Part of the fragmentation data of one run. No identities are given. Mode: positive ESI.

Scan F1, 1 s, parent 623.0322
289.9303   8%, 331.9417   9%, 351.9507   8%, 393.9615   18%, 413.9694   15%, 415.9657   14%, 455.9819   19%, 457.9786   5%, 475.9894   19%, 477.9857   31%, 540.0040   90%, 541.0062   10%, 558.0135   30%, 623.0321   100%

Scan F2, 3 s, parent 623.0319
289.9302   4%, 331.9423   9%, 351.9485   5%, 353.9448   4%, 393.9618   16%, 413.9695   9%, 415.9670   9%, 455.9815   15%, 475.9895   17%, 477.9843   30%, 540.0034   77%, 541.0070   8%, 558.0149   27%, 623.0316   100%

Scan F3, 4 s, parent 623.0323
331.9415   9%, 351.9481   5%, 393.9628   19%, 395.9580   4%, 413.9705   10%, 415.9649   13%, 455.9828   15%, 457.9803   4%, 475.9891   19%, 477.9859   30%, 540.0038   86%, 541.0052   10%, 558.0140   26%, 623.0323   100%

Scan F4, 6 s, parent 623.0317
289.9284   4%, 331.9432   8%, 351.9496   9%, 393.9635   14%, 413.9709   11%, 415.9650   10%, 455.9835   14%, 457.9762   7%, 475.9863   17%, 477.9850   30%, 540.0032   95%, 541.0050   10%, 558.0143   27%, 623.0312   100%

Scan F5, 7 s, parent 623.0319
289.9315   5%, 331.9419   7%, 351.9521   7%, 393.9636   18%, 413.9694   11%, 415.9661   11%, 455.9805   14%, 457.9788   6%, 475.9868   14%, 477.9850   34%, 540.0036   84%, 541.0069   11%, 558.0152   28%, 623.0323   100%

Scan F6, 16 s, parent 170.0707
68.0167   6%, 81.0138   8%, 82.0220   17%, 83.0288   22%, 95.0313   79%, 96.0385   6%, 97.0480   25%, 98.0499   4%, 107.0321   28%, 109.0363   48%, 110.0388   7%, 111.0264   6%, 124.0605   100%, 125.0632   8%

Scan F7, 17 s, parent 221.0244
87.9925   52%, 98.9470   4%, 104.0789   100%, 118.0588   7%, 134.0018   25%, 138.0303   6%

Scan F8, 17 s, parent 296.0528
71.0411   5%, 86.0676   23%, 104.0789   100%, 105.0815   9%, 116.0445   5%, 130.0258   7%, 212.8365   4%, 236.9761   18%, 296.0527   12%

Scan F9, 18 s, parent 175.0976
70.0329   100%, 71.0182   9%, 72.0462   5%, 112.0623   7%, 116.0431   11%, 130.0732   21%, 131.0743   4%, 158.0685   10%, 175.0974   4%

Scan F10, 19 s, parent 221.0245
86.0306   6%, 87.9912   100%, 96.0175   5%, 104.0790   5%, 118.0599   17%, 126.0290   8%, 134.0025   33%, 138.0289   17%, 144.0405   4%

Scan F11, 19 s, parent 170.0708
80.0178   5%, 81.0141   10%, 82.0219   22%, 83.0295   36%, 95.0313   95%, 96.0378   4%, 97.0466   21%, 107.0324   50%, 109.0356   50%, 118.9909   4%, 124.0611   100%, 125.0648   7%

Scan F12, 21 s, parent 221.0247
84.0142   7%, 86.0295   24%, 87.9916   100%, 96.0145   5%, 98.0292   5%, 102.0275   6%, 128.9612   5%, 130.0226   5%, 134.0024   63%, 138.0309   17%, 139.9825   6%, 144.0436   5%

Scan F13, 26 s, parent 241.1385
84.0500   4%, 98.0669   1%, 114.0275   1%, 116.0790   1%, 126.0666   1%, 128.0821   5%, 144.0779   2%, 158.0554   1%, 168.0807   2%, 187.0549   1%, 196.0771   12%, 197.0822   1%, 213.1420   2%, 241.1382   100%

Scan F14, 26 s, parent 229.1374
70.0321   16%, 114.0272   11%, 114.0635   6%, 142.0615   100%, 143.0649   5%, 229.1373   83%

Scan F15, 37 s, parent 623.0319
289.9277   4%, 331.9435   7%, 351.9500   6%, 393.9623   15%, 413.9714   10%, 415.9653   10%, 455.9821   15%, 457.9785   7%, 475.9892   15%, 477.9844   28%, 540.0038   82%, 541.0085   9%, 558.0135   25%, 623.0316   100%

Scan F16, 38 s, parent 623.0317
289.9300   6%, 331.9437   11%, 351.9488   9%, 393.9633   21%, 413.9699   12%, 415.9659   12%, 455.9833   15%, 457.9759   6%, 475.9889   20%, 477.9846   30%, 540.0040   88%, 541.0054   13%, 558.0152   27%, 623.0319   100%

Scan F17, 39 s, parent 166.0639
77.0055   7%, 79.0235   10%, 84.9289   20%, 91.0240   10%, 93.0375   5%, 103.0263   100%, 105.0178   5%, 116.9394   7%, 120.0546   95%, 121.0554   10%

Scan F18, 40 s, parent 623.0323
289.9285   6%, 331.9428   9%, 351.9493   8%, 393.9625   19%, 413.9699   12%, 415.9656   11%, 455.9818   17%, 457.9791   5%, 475.9906   16%, 477.9859   32%, 540.0032   93%, 541.0071   9%, 558.0145   26%, 623.0320   100%

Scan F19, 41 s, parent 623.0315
289.9291   4%, 331.9434   9%, 351.9518   5%, 393.9629   20%, 413.9690   12%, 415.9658   13%, 455.9822   19%, 457.9780   5%, 475.9890   16%, 477.9861   31%, 540.0042   84%, 541.0061   8%, 558.0129   25%, 623.0316   100%

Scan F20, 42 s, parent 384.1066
136.0370   12%, 162.0553   20%, 188.0362   14%, 192.0327   14%, 206.0486   11%, 234.0451   18%, 252.0570   100%, 253.0604   10%

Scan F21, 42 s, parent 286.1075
88.0084   8%, 112.9898   12%, 113.9978   16%, 115.0040   27%, 145.0760   5%, 154.0202   12%, 155.0283   41%, 156.0376   11%, 199.0700   100%, 200.0727   15%, 201.0381   5%, 240.1001   46%, 242.1027   4%, 286.1066   9%

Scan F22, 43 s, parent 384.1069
136.0370   14%, 162.0555   25%, 188.0367   20%, 192.0316   16%, 206.0485   12%, 234.0454   17%, 252.0571   100%, 253.0601   11%

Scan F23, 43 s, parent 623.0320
331.9420   7%, 351.9484   4%, 393.9623   15%, 413.9690   11%, 415.9649   11%, 455.9814   15%, 457.9784   4%, 475.9900   14%, 477.9844   29%, 540.0037   79%, 541.0073   9%, 558.0143   27%, 623.0316   100%

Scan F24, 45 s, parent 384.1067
136.0369   17%, 162.0551   31%, 188.0364   17%, 192.0316   18%, 206.0481   12%, 234.0456   17%, 252.0572   100%, 253.0606   10%

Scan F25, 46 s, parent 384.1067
136.0369   18%, 162.0559   25%, 188.0361   19%, 192.0326   19%, 206.0487   12%, 234.0437   19%, 252.0573   100%, 253.0601   10%

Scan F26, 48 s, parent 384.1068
136.0366   21%, 162.0546   28%, 188.0363   26%, 192.0323   22%, 206.0489   11%, 234.0463   17%, 252.0580   100%, 253.0599   15%, 384.1073   4%

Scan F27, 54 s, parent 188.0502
84.9277   7%, 91.0266   12%, 115.0270   39%, 117.0332   12%, 118.0383   100%, 127.0290   9%, 130.0417   11%, 142.0415   28%, 143.0480   58%, 144.0556   35%, 146.0339   30%, 147.0370   5%, 155.0377   8%, 170.0395   15%

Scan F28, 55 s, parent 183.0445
77.0077   18%, 79.0237   13%, 81.0381   18%, 85.0001   6%, 91.0248   100%, 92.0270   11%, 93.0417   15%, 95.0201   11%, 97.9395   16%, 105.0174   12%, 109.0371   14%, 113.9350   7%, 119.0227   44%, 137.0350   7%

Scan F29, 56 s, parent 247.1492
83.0292   17%, 83.0547   9%, 84.0139   100%, 84.9987   5%, 100.0840   5%, 102.0269   7%, 118.0958   29%, 128.0437   8%, 130.0244   37%, 183.1281   16%, 184.1129   24%, 212.1090   8%, 229.1383   28%, 230.1201   27%

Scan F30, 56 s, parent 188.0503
91.0244   20%, 92.0294   5%, 115.0276   29%, 116.0307   4%, 117.0290   11%, 118.0384   100%, 119.0415   8%, 127.0272   4%, 142.0417   22%, 143.0490   48%, 144.0552   22%, 146.0366   28%, 170.0406   6%

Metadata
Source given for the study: Several mushrooms species
Instrument: impact HD
Setting: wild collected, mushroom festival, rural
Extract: methanol
Material: mushroom fruiting body tissue
Title: Mount Pisgah Mushrooms 2019 Samples
